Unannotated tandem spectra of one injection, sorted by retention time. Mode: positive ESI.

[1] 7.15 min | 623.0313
540.006 100
623.031 95
477.989 40
558.017 35
475.994 28
455.986 22
393.970 21
413.977 15
415.973 14
541.008 14
351.960 12
331.952 11
289.943 7
457.985 7
395.963 6
353.957 5
287.948 5
416.957 4
329.958 4
478.988 4
290.926 4
559.018 4

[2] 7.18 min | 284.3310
284.329 100
282.278 65
176.064 8
145.049 6
236.248 5
259.283 5
173.032 5
202.103 5
222.179 5

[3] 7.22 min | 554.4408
340.320 100
283.263 47
341.322 20
102.093 14
284.262 12
554.444 9
123.117 8
366.334 6
300.289 3
115.039 3
552.601 3
342.325 3
95.088 2
299.191 2

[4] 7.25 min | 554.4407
340.320 100
283.262 43
341.323 21
102.093 11
123.117 10
554.438 8
366.336 7
552.615 7
284.265 6
115.040 5
342.324 4
300.295 4
299.201 3
551.588 3

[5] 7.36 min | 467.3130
467.314 100
368.352 100
311.291 89
369.357 22
328.323 15
102.093 12
312.298 11
311.244 7
135.116 6
310.331 6
465.295 5
174.056 4
330.314 4
375.316 4
449.309 4
285.115 4
294.215 4
340.338 4
203.175 4
433.335 4
465.343 4
154.105 4

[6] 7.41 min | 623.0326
540.005 100
623.031 99
477.988 37
558.017 30
393.970 22
475.993 22
455.988 21
415.972 14
413.977 12
541.009 12
331.952 10
351.961 9
289.943 7
457.983 6
353.955 6
333.949 5
290.927 5
478.987 5
287.947 4
329.956 4
373.964 4
395.966 4

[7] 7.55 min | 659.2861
659.289 100
247.094 5
227.125 3
312.369 2
391.164 2
582.234 2
165.014 2
184.172 2
637.315 2
209.126 1
364.165 1
248.089 1
261.114 1
357.190 1
178.138 1
215.144 1
469.286 1
399.337 1
483.301 1
149.060 1
208.091 1
293.090 1

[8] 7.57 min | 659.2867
659.287 100
247.089 14
312.354 9
123.115 9
235.090 8
147.086 8
289.214 8
657.399 8
316.194 7
250.074 7
209.117 6
282.159 6
656.430 6
264.102 6
429.203 6
184.995 6
347.259 6
139.079 6
186.112 6
125.064 6
197.114 5
201.011 5

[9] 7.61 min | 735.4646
735.467 100
547.359 40
437.218 21
321.238 11
184.072 10
733.477 9
211.094 9
433.304 8
548.358 8
227.131 6
209.075 5
189.124 5
507.260 5
363.207 4
177.087 4
195.108 4
438.220 4
551.383 4
183.008 4
619.342 4
119.084 3
267.143 3

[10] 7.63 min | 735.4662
735.469 100
437.209 25
547.360 18
312.365 12
733.462 10
250.179 9
438.220 8
184.071 8
211.095 7
251.126 6
549.388 6
732.480 5
229.093 4
715.435 4
189.093 4
221.171 4
131.009 4
239.247 4
492.351 4
381.197 4
138.055 4
548.358 4

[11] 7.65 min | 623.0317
540.006 100
623.033 88
477.990 41
558.017 31
475.994 25
393.970 24
455.989 19
415.973 16
413.979 12
331.953 12
541.010 10
457.986 8
351.959 7
353.958 6
289.940 6
478.984 5
373.970 5
291.941 5
559.013 4
290.927 4
269.937 4
287.949 4

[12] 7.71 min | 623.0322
623.032 100
540.006 98
477.990 37
558.015 34
393.971 23
475.995 20
455.988 16
415.972 14
413.977 14
541.009 13
331.953 10
351.961 8
289.943 6
457.983 6
317.210 5
333.950 5
478.984 5
395.969 4
331.190 4
559.019 4
292.923 4
349.964 4

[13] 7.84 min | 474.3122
362.187 100
306.124 79
250.063 39
363.191 22
307.128 12
418.249 11
251.066 5
419.249 3

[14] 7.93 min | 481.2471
481.251 100
479.270 17
425.184 16
355.214 16
256.301 15
149.101 14
275.076 13
418.401 11
276.080 9
151.117 9
273.037 9
228.223 9
255.130 9
100.079 8
284.325 8
138.132 8
312.328 8
253.176 8
245.190 8
170.965 7
366.371 7
416.233 7

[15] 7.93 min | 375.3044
249.163 100
250.169 88
235.146 67
251.179 60
157.101 54
195.117 44
209.133 41
223.147 36
211.146 23
208.124 23
234.147 19
181.103 18
221.129 18
95.089 18
183.118 16
222.136 15
210.131 14
236.151 13
159.120 12
224.150 11
194.110 10
207.113 10

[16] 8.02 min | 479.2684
479.266 100
105.070 2
328.364 2
133.101 2
123.118 1
192.069 1
228.270 1
432.396 1
378.814 1
285.346 1
229.158 1
247.184 1
436.315 1
432.216 1
163.155 1
214.130 1
261.118 1
339.173 1
394.136 1
133.028 1
337.286 1
433.359 1

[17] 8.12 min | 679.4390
679.439 100
491.331 15
211.097 15
423.197 13
677.435 11
227.130 11
505.344 11
197.081 10
213.117 10
109.104 5
259.174 5
492.343 4
506.355 4
251.239 4
424.201 4
383.244 4
469.361 3
591.425 3
229.145 3
409.192 3
484.375 3
195.067 3

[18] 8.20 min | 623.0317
623.031 100
540.005 96
477.988 39
558.017 32
393.970 22
475.993 21
455.988 17
413.978 15
415.972 15
541.008 13
331.954 10
351.959 9
289.944 7
457.983 5
333.947 5
287.947 5
329.960 4
373.965 4
395.964 4

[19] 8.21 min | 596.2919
596.292 100
593.677 11
497.278 7
592.676 4
594.680 3
441.220 2
498.284 1
356.078 1
497.217 1
593.596 1

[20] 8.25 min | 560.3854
403.202 100
459.263 50
347.141 36
404.206 20
515.329 19
460.266 12
348.143 10
291.076 6
516.329 5
197.039 4
405.205 3
461.273 3
253.099 3
292.081 2

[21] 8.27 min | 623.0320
540.006 100
623.032 95
477.988 37
558.016 32
393.969 26
475.993 24
455.987 22
541.013 14
413.977 14
415.972 13
331.955 11
351.958 7
559.022 5
289.943 5
620.706 5
457.987 5
333.949 5
290.926 4
478.990 4
287.947 4
311.949 4
371.967 4

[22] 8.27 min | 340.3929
340.393 100
256.263 29
298.310 29
299.314 6
257.267 6
338.338 4
338.369 1
300.317 1
121.103 1
102.095 1
116.109 1

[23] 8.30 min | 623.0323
623.032 100
540.005 94
477.989 40
558.017 32
393.970 23
475.993 22
455.985 21
413.977 14
331.953 14
415.974 13
541.008 12
351.959 11
289.943 7
620.701 7
329.957 6
353.954 6
457.982 6
478.988 5
395.966 5
333.950 5
559.018 5
269.936 4

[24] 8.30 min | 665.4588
665.458 100
409.220 22
622.033 15
211.095 14
477.354 11
505.352 11
455.371 9
331.189 5
478.358 5
663.478 4
387.237 4
410.222 4
506.353 4
227.128 3
351.210 3
125.100 3
483.375 3
623.048 2
249.111 2
373.238 2
317.209 2
143.110 2

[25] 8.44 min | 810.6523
417.254 100
340.393 89
361.192 87
473.317 59
418.259 23
362.196 23
474.320 18
341.397 17
305.128 7
419.257 4
363.195 4
475.318 3
184.075 2

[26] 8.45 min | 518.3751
361.190 100
417.254 38
305.132 37
362.192 26
418.260 13
249.069 11
473.318 9
306.129 8
474.326 6
270.318 5
363.200 3
363.148 3
419.261 3
516.369 2

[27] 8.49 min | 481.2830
481.283 100
480.550 12
481.553 4

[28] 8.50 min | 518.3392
347.176 100
291.114 55
235.052 21
348.180 20
403.237 19
481.283 16
292.117 9
404.242 4
459.301 4
236.055 3
349.186 2

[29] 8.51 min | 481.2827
481.283 100
328.355 1

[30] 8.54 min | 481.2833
481.284 100
256.298 3
328.356 3
284.335 2
228.257 2
257.305 1
229.275 1
229.172 1
317.128 1
464.411 1
340.392 1
466.500 1
283.260 1
271.243 1
392.426 1
368.347 1
435.328 1
419.427 1
322.339 1
439.296 1
141.066 1
155.088 1

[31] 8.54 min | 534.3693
377.188 100
321.126 47
433.250 37
378.191 22
265.064 13
489.315 12
284.332 12
434.253 9
322.129 7
490.315 4
532.591 3
379.200 3
285.335 3

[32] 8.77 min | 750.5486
750.549 100
496.323 1
184.073 1

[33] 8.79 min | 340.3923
340.392 100
338.340 27
102.092 2
114.092 1
111.079 1
116.110 1
135.114 1
109.099 1
322.352 1
130.117 1
280.300 1
111.114 1
107.088 1
160.097 1

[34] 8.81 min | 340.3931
340.392 100
338.340 13
296.328 1
107.087 1
320.327 1
163.036 1
149.134 1

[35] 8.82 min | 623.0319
540.005 100
623.031 94
477.988 33
558.017 31
455.987 22
475.994 21
393.971 21
413.977 15
541.009 12
620.706 11
331.953 10
415.972 10
351.958 8
457.983 7
289.941 6
287.949 6
353.959 5
559.022 5
269.936 5
373.965 4
329.959 4
478.990 4

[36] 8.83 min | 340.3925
340.392 100
338.340 10
135.121 2
102.094 1
296.330 1
240.226 1
125.136 1
97.101 1
100.117 1
200.206 1
113.086 1
149.131 1
163.040 1
109.100 1
184.170 1
227.021 1
103.073 1
290.958 1
96.082 1
111.116 1
229.084 1

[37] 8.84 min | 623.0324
540.007 100
623.032 98
477.988 37
558.018 35
475.993 25
455.987 21
393.970 20
415.973 14
331.953 12
413.976 12
620.702 12
541.009 11
457.982 7
289.945 7
353.954 7
351.962 6
125.992 5
287.948 5
373.963 5
395.966 5
291.940 4
204.973 4

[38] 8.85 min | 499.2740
499.275 100
300.320 14
496.539 9
497.390 8
282.316 6
324.362 5
497.580 5
184.201 4
159.026 4
111.086 4
296.332 4
456.335 4
301.329 3
216.138 3
241.258 3
455.327 3
497.292 3
217.046 3
261.171 3
268.302 3
295.156 3
168.141 3

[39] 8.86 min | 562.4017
363.171 100
307.110 38
419.235 34
364.173 20
251.047 11
420.237 10
475.299 10
308.111 8
476.304 3
282.279 3
310.309 3
365.176 2

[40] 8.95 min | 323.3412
323.343 100
261.061 6
282.319 6
207.134 5
321.261 5
195.113 4
206.107 4
287.231 4
111.048 4
96.063 4
261.216 4
204.108 4

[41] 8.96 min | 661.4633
661.460 100
489.356 30
405.226 23
495.272 22
467.367 20
145.029 15
109.104 13
173.116 11
195.093 10
658.486 10
659.537 9
383.242 9
177.059 9
300.334 8
95.085 7
285.128 7
468.371 7
552.332 7
619.486 7
108.095 7
148.115 6
360.050 6

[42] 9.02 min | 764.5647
764.565 100
184.073 4
496.324 1
575.531 1
137.136 1
334.272 1
227.131 1
293.205 1
203.056 1

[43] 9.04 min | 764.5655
764.565 100
184.073 11
576.515 5
113.025 3
313.272 3
239.238 2
511.345 2
341.296 2
193.195 2
307.228 2
761.557 2
175.094 2
125.003 2
151.152 2
456.373 2
631.490 2
219.173 2
600.501 2
185.072 1
305.123 1
577.501 1
158.119 1

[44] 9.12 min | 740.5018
583.313 100
639.377 81
695.447 67
527.255 54
647.420 48
262.251 41
591.361 32
640.378 31
276.273 31
535.280 30
648.412 29
696.454 29
584.318 26
536.303 26
592.359 21
159.119 19
740.504 19
368.347 16
419.237 16
697.434 15
495.266 14
509.253 14

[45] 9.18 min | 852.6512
545.361 100
489.300 81
383.257 79
219.173 73
852.645 62
601.424 49
163.111 42
490.302 32
213.091 30
477.297 27
384.264 26
546.364 24
583.339 21
371.259 16
547.362 16
602.443 16
107.053 15
220.171 13
164.113 13
602.411 12
371.227 11
283.014 10

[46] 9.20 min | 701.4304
701.430 100
259.168 3
698.522 2
601.519 1
337.275 1
197.080 1
309.288 1
317.204 1
163.142 1
155.006 1
362.295 1
347.176 1
699.632 1
262.076 1
165.126 1
495.263 1
187.090 1
195.102 1
236.251 1
496.264 1
167.158 1
561.494 1

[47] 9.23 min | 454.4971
300.325 100
452.517 23
301.330 18
282.313 9
284.331 3
187.041 2

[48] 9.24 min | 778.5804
778.580 100
184.074 3
496.324 1
598.513 1

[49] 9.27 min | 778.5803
778.580 100
184.072 3
219.174 1
496.321 1
616.527 1

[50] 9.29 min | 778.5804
778.579 100
184.073 12
219.177 6
179.110 3
496.319 2
299.063 2
355.068 2
227.124 1
207.997 1
239.088 1
776.533 1
775.598 1
127.118 1
707.619 1
293.088 1
203.145 1
358.068 1
409.176 1
488.238 1
220.188 1
469.305 1
276.204 1

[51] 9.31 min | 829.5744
755.505 100
756.499 79
829.572 38
717.443 33
754.498 27
243.135 22
757.499 21
716.439 20
687.444 13
827.597 13
533.328 12
811.555 10
688.433 10
773.517 10
718.455 10
774.517 9
715.438 9
812.579 8
726.499 8
728.513 7
783.563 7
530.364 6

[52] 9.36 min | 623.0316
623.033 100
540.006 97
477.989 41
558.016 41
393.971 23
475.994 22
620.702 21
455.988 20
415.970 14
413.975 13
331.953 13
541.008 11
351.959 9
395.967 6
290.924 6
291.939 5
353.954 5
269.937 5
247.934 4
457.980 4
478.987 4
287.947 4

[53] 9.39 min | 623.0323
540.007 100
623.034 95
477.990 45
558.017 34
455.988 27
393.970 26
475.996 26
620.710 17
413.978 12
415.972 12
351.960 10
331.952 9
289.946 9
541.011 9
353.952 7
333.947 6
478.979 6
311.948 6
287.946 5
457.986 5
329.959 5
245.936 5

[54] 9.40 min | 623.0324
623.032 100
540.007 95
477.989 38
558.016 28
455.989 24
393.969 21
475.994 18
413.977 15
541.010 14
415.973 11
620.710 11
331.954 11
457.982 7
339.189 7
351.961 7
289.944 6
559.022 5
349.961 4
287.946 4
290.928 4
602.027 4
411.977 4

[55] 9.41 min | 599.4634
599.463 100
317.206 46
318.212 10
597.504 5
499.375 3
319.213 3
321.239 3
163.148 2
179.136 2
596.485 2
135.115 2
311.314 2
138.141 1
277.211 1
508.277 1
597.601 1
177.136 1
329.348 1
596.632 1
312.320 1
123.117 1
196.173 1

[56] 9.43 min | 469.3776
287.173 100
469.376 34
467.539 23
133.104 19
467.396 19
104.972 16
161.136 15
177.167 15
109.107 13
297.257 12
467.342 11
466.527 11
288.178 11
414.406 11
149.134 10
326.381 10
216.164 9
300.315 8
273.215 8
107.089 8
297.338 8
125.141 7

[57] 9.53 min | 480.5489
480.548 100
256.297 3
328.358 3
228.276 2
177.165 2
95.085 2
123.114 2
138.132 2
477.413 2
227.264 2
137.134 1
418.402 1
433.394 1
368.395 1
109.100 1
295.245 1
273.261 1
357.395 1
271.308 1
284.329 1
147.120 1
264.171 1

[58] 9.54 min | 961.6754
961.669 100
665.441 13
354.410 10
666.448 9
331.194 8
901.721 7
653.468 7
902.743 5
957.706 5
959.684 5
654.463 4
551.324 4
651.459 4
221.191 4
607.387 3
273.190 3
622.499 3
533.368 3
339.282 3
667.428 3
495.257 3
959.748 3

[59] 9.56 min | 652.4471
495.264 100
551.326 54
439.202 39
496.267 31
607.389 22
552.330 20
383.139 14
608.393 12
440.203 8
553.334 4
649.742 4
497.269 4
609.394 3
384.141 3
441.208 2

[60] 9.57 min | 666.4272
495.265 100
551.327 61
439.201 44
496.270 40
629.369 37
552.331 23
607.393 17
608.392 8
622.042 8
440.207 7
553.329 6
383.138 5
497.273 5
664.731 5
300.328 3
121.100 3
149.137 3
284.122 3
124.091 3
227.129 3
663.716 2
498.281 2

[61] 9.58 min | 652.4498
495.267 100
551.328 48
439.199 42
552.323 30
496.270 30
649.737 26
607.396 20
440.209 19
141.173 16
497.275 14
650.740 13
648.741 11
553.339 11
551.287 10
251.234 9
649.487 8
363.258 8
100.115 8
313.269 8
608.388 8
608.491 8
180.957 8

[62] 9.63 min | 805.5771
772.576 100
773.585 52
511.359 38
568.426 34
219.176 34
805.577 33
512.363 24
567.425 21
774.589 21
569.429 18
553.402 16
216.150 13
305.192 13
509.340 12
527.355 10
731.527 9
757.574 8
293.200 8
348.234 8
715.499 8
732.508 8
124.087 7

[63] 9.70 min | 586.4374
474.312 100
418.249 52
475.315 36
530.374 30
362.189 18
419.253 15
531.377 11
586.437 7
476.318 5
306.121 5
363.190 3
282.161 3
342.220 3
532.376 3

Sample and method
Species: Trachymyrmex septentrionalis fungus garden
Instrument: maXis
Sample: method: C18 reversed phase, ESI positive, maXis Q-TOF; extract: dichloromethane:methanol 2:1; material: fungus garden
Title: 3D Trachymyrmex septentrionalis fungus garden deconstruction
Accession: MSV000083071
